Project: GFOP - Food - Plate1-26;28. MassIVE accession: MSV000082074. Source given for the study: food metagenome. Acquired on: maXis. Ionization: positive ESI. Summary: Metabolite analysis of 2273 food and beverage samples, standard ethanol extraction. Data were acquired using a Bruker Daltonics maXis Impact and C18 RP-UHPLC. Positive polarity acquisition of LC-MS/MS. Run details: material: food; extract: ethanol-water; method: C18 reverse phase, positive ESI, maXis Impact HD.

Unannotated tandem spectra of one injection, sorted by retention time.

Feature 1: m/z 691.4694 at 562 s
	184.0732=100
	549.4889=47
	633.5026=42
	550.4907=22
	634.5106=11
	185.0756=6
	551.4952=6
	80.9478=6
	109.1006=6
	411.3562=5
	123.1148=4

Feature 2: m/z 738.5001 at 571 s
	601.5187=100
	602.5227=30
	164.0069=14
	738.4987=13
	575.5043=11
	599.5062=10
	597.4840=10
	695.4614=7
	263.2353=6
	306.2789=5
	120.9643=4
	600.5053=4
	598.4876=4
	95.0861=4
	337.2775=4
	265.2527=4
	696.4638=4
	576.5045=3
	308.2926=3
	339.2940=3
	107.0833=2
	163.1497=2

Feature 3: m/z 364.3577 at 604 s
	364.3568=100
	308.2959=23
	240.2668=5

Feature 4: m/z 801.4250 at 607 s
	633.5061=100
	634.5104=47
	195.0865=22
	184.0731=11
	635.5124=9
	745.4712=8
	146.9812=7
	798.5222=5
	383.3183=5
	411.3449=5
	433.3287=5
	621.4832=5
	467.4080=4
	405.3008=4
	599.5054=4
	799.5232=3
	204.0394=3
	489.3869=2
	439.3911=2
	746.4731=2
	636.5266=2
	747.4855=2

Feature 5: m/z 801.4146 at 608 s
	633.5067=100
	634.5099=47
	798.5198=39
	797.5189=21
	195.0876=19
	799.5174=15
	184.0735=13
	635.5123=13
	146.9814=10
	519.2994=7
	383.3125=6
	634.4531=5
	411.3506=5
	621.4798=5
	489.3883=4
	467.4149=3
	405.2935=3
	745.4850=3
	433.3306=3
	520.2938=3
	599.5078=3
	468.4076=3

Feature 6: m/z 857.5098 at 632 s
	283.0186=100
	857.5164=32
	575.5026=19
	576.5051=13
	284.0233=10
	686.5410=6
	597.4837=6
	685.5408=5
	195.0833=4
	577.5077=4
	263.2376=3
	598.4901=3
	854.7178=3
	265.0016=3
	855.7335=3
	203.0489=2
	853.7261=2

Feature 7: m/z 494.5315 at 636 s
	494.5285=100
	187.0367=32
	453.3327=9
	492.5489=6
	336.7991=6
	454.3394=5
	188.0441=4
	242.2469=4

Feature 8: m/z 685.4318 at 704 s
	685.4354=100
	452.2756=3
	552.3290=2

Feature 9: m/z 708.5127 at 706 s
	607.3925=100
	551.3296=87
	663.4534=83
	495.2657=72
	608.3939=45
	664.4583=39
	552.3332=38
	496.2719=17
	439.2042=11
	665.4658=9
	609.4014=8
	553.3375=6
	184.0710=4
	440.2047=4
	708.5167=3
	497.2735=3
	610.4089=2
	666.4675=2

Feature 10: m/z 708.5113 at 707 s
	607.3902=100
	663.4533=92
	551.3293=92
	495.2660=65
	664.4573=48
	608.3948=39
	552.3336=33
	496.2713=26
	439.1989=15
	665.4556=13
	184.0719=10
	553.3372=9
	609.3936=8
	708.5057=5
	440.2043=4
	610.3967=4
	307.2626=3
	497.2748=3
	498.2688=3

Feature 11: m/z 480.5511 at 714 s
	480.5525=100
	123.0432=5

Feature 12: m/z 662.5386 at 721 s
	662.5437=100
	439.3813=46
	461.3612=36
	183.1756=25
	440.3764=16
	411.3484=11
	433.3284=10
	462.3687=9
	441.3821=7
	495.4501=6
	517.4305=6
